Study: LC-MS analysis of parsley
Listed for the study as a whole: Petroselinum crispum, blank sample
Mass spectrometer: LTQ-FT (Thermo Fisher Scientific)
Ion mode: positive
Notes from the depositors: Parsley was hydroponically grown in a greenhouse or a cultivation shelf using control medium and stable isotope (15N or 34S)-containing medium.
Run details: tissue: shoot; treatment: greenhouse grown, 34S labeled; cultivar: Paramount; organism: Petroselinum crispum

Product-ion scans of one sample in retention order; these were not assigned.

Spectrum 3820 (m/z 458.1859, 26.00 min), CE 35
strong (>30%): 320.877 338.925
medium (5-30%): 162.800 303.057 338.252 378.677
weak (<5%): 144.931 145.914 205.044 231.127 233.083 241.215 249.244 260.202 284.186 296.200 322.654 326.338 328.290 355.085 379.327 394.953 399.141 404.998 417.206 422.068 423.020 441.398

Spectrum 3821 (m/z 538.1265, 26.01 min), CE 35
strong (>30%): 333.977 409.028
medium (5-30%): 231.053 306.109 520.151
weak (<5%): 181.015 317.182 391.122 463.061 475.222 521.243

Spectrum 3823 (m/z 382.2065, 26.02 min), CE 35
strong (>30%): 166.955 346.105 364.122
medium (5-30%): 132.161 137.066 141.050 149.129 175.095 184.075 185.235 201.938 213.217 220.055 228.930 231.051 235.251 249.042 252.896 258.945 267.176 293.287 311.180 321.932 328.840 365.115 367.088 368.062 375.405

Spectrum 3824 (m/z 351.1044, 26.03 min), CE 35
strong (>30%): 219.176 253.043 304.919 333.094
medium (5-30%): 175.041 176.107 188.144 189.063 195.075 204.116 207.007 209.023 256.090 263.976 306.088 307.102 308.169 309.326 317.286 323.202 342.774
weak (<5%): 172.063 191.215 192.083 232.056 276.225 285.058 342.148

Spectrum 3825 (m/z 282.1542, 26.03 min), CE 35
strong (>30%): 228.972 246.744
medium (5-30%): 162.933 264.120 265.033
weak (<5%): 85.105 92.093 120.975 144.974 180.151 192.990 195.111 199.987 211.177 222.203 235.982 241.210 263.207

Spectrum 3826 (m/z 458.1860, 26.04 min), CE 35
strong (>30%): 320.929 338.878
medium (5-30%): 162.920 320.217 337.979 440.310
weak (<5%): 144.937 228.767 231.222 236.269 260.836 296.206 313.229 325.683 326.378 356.088 369.826 395.164 396.213 404.962 422.036 423.002 439.455 441.282

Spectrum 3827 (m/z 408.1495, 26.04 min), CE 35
strong (>30%): 211.028
medium (5-30%): 245.210
weak (<5%): 171.816 180.089 182.156 246.102 261.246 262.100 285.170 298.107 341.139 364.430 366.193 389.127 390.253 399.086

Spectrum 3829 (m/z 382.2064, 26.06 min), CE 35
strong (>30%): 167.091 220.111 292.782 364.164
medium (5-30%): 131.838 137.176 149.022 151.070 184.039 185.005 213.016 251.716 253.181 311.304 327.188 328.985 341.032 346.914 352.235
weak (<5%): 116.921 132.985 186.030 203.145 214.124 262.038 276.134 293.705 345.309

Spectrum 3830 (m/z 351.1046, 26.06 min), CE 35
strong (>30%): 175.997 209.122 219.005 253.217 304.969 307.185 332.977 341.875
medium (5-30%): 124.113 150.943 166.115 172.165 188.222 191.135 192.207 213.056 220.026 227.166 231.928 233.286 257.025 264.163 266.016 274.137 286.866 292.040 323.318 334.293

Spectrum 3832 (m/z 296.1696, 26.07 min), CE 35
strong (>30%): 210.086 278.163
medium (5-30%): 207.121 221.024 250.192 251.169 252.077 254.970 268.066 279.144 286.720
weak (<5%): 97.971 121.014 128.978 143.089 206.213 220.158 225.053 233.089 235.968 237.047 242.102 245.083 260.250 261.017 273.867 279.988 281.155

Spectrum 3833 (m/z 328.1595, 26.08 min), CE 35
strong (>30%): 149.015 310.298 310.898
medium (5-30%): 131.032 132.985 177.180 265.189 283.142 292.888
weak (<5%): 103.065 120.869 128.891 157.120 166.063 220.892 239.037 240.135 249.293 250.995 252.005 254.315 267.864 270.221 271.118 282.184 286.136 292.214 300.372

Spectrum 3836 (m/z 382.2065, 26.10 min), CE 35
strong (>30%): 149.124 166.940 220.107 337.284 346.424 354.210 364.220
medium (5-30%): 132.117 137.086 142.922 184.895 217.129 275.200 293.080 298.004 300.237 309.926 311.191 315.678 319.013 336.074 363.439 373.233
weak (<5%): 109.045 120.898 222.767 236.089 296.340

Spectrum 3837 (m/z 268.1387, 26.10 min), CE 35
strong (>30%): 232.971 250.755
medium (5-30%): 88.998 136.033 151.063 222.125 232.133
weak (<5%): 117.973 147.898 150.041 152.952 162.154 163.075 196.185 197.025 208.106 212.263 215.087 222.988 226.998 235.883 240.210 259.152

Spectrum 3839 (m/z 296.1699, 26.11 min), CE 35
strong (>30%): 210.048 278.142 286.923
medium (5-30%): 121.138 122.074 163.996 236.974 238.284 250.034 251.162 252.089 261.026 279.069
weak (<5%): 168.053 192.999 204.887 208.262 221.259 227.187 233.223 239.153 241.294 254.167 255.062 260.060 272.723 276.894 280.101

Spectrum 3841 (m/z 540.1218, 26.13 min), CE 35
strong (>30%): 335.984 411.014
medium (5-30%): 307.956 522.227
weak (<5%): 231.071 232.977 319.108 334.049 409.124 465.094

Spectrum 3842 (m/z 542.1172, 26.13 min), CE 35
strong (>30%): 338.021 413.068
medium (5-30%): 233.124 309.956 321.086 336.066 337.238 412.277 524.174
weak (<5%): 308.229 395.035 411.135 467.036 523.317

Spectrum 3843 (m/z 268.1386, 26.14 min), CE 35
strong (>30%): 232.915 250.052 250.933
medium (5-30%): 88.993 135.961 150.052 151.073 180.207 196.974 222.093 231.769
weak (<5%): 149.176 161.976 162.812 164.002 166.119 169.914 170.945 182.015 185.157 208.249 209.158 211.170 212.087 215.077 252.157 253.036

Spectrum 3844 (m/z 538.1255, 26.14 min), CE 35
strong (>30%): 334.108 409.129
medium (5-30%): 231.117 306.018 317.099 520.134
weak (<5%): 181.140 391.037

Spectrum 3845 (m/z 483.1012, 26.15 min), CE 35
strong (>30%): 354.029
medium (5-30%): 465.125
weak (<5%): 336.088 337.066

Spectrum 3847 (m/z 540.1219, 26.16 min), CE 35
strong (>30%): 335.953 411.016
medium (5-30%): 308.119 319.042 522.132
weak (<5%): 231.142 233.100 334.039 409.128 465.124

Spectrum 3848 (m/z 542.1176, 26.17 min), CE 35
strong (>30%): 338.063 413.200
medium (5-30%): 233.139 310.014 336.036 337.188 412.266 524.202
weak (<5%): 321.113 411.014 467.158 479.095 523.294

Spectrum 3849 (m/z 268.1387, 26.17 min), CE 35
strong (>30%): 88.881 232.929 250.808
medium (5-30%): 135.960 221.980 223.055 226.871 232.250 240.225 250.130
weak (<5%): 123.897 127.101 145.125 150.079 151.038 162.180 162.829 166.070 170.077 178.113 179.989 197.199 212.137 215.133 224.137 234.090 252.072 262.099

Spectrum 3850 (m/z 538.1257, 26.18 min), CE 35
strong (>30%): 333.997 409.081
medium (5-30%): 230.996 306.072 317.097 520.160
weak (<5%): 521.267

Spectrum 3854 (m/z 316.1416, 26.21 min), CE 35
strong (>30%): 298.280
medium (5-30%): 196.978 263.120 273.170 280.214 280.968 299.137
weak (<5%): 107.862 135.951 137.015 158.011 169.117 198.081 200.122 211.187 233.837 251.061 251.751 253.082 254.828 267.911 269.262 286.942 287.781 301.247 306.712

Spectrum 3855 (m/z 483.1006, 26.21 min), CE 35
strong (>30%): 354.085
medium (5-30%): 465.147
weak (<5%): 336.113 337.105

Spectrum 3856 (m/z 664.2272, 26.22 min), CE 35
strong (>30%): 306.906 364.833 438.456 454.770 627.841 628.616
medium (5-30%): 204.110 211.143 218.979 228.816 270.937 287.080 291.279 305.007 322.731 368.222 418.672 437.265 450.005 496.419 524.122 545.241 549.137 569.803 607.390 610.478 632.232 646.648

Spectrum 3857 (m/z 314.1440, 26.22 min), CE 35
strong (>30%): 134.093 151.990
medium (5-30%): 135.007 182.080 268.152 279.096
weak (<5%): 115.138 116.964 120.094 142.095 165.114 171.039 199.082 211.197 223.229 242.988 251.272 254.109 261.049 268.979 270.235 271.342 273.134 285.223 302.833 305.051

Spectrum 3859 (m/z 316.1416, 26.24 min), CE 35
strong (>30%): 197.056 263.141 280.920
medium (5-30%): 136.027 153.004 154.127 182.201 186.853 213.012 227.165 235.138 247.814 273.248 274.297 274.937 280.208 287.272
weak (<5%): 116.874 152.188 172.028 185.108 194.065 233.117 241.144 253.720 269.844 284.245 300.938

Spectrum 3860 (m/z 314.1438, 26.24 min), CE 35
strong (>30%): 151.983 296.131 296.910
medium (5-30%): 134.021 134.990 182.007 279.047 286.341
weak (<5%): 135.820 185.094 243.176 251.192 254.190 268.135 270.080 271.049 299.162

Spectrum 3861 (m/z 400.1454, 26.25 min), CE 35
strong (>30%): 136.001 268.094
weak (<5%): 118.902 222.068 381.159 382.324
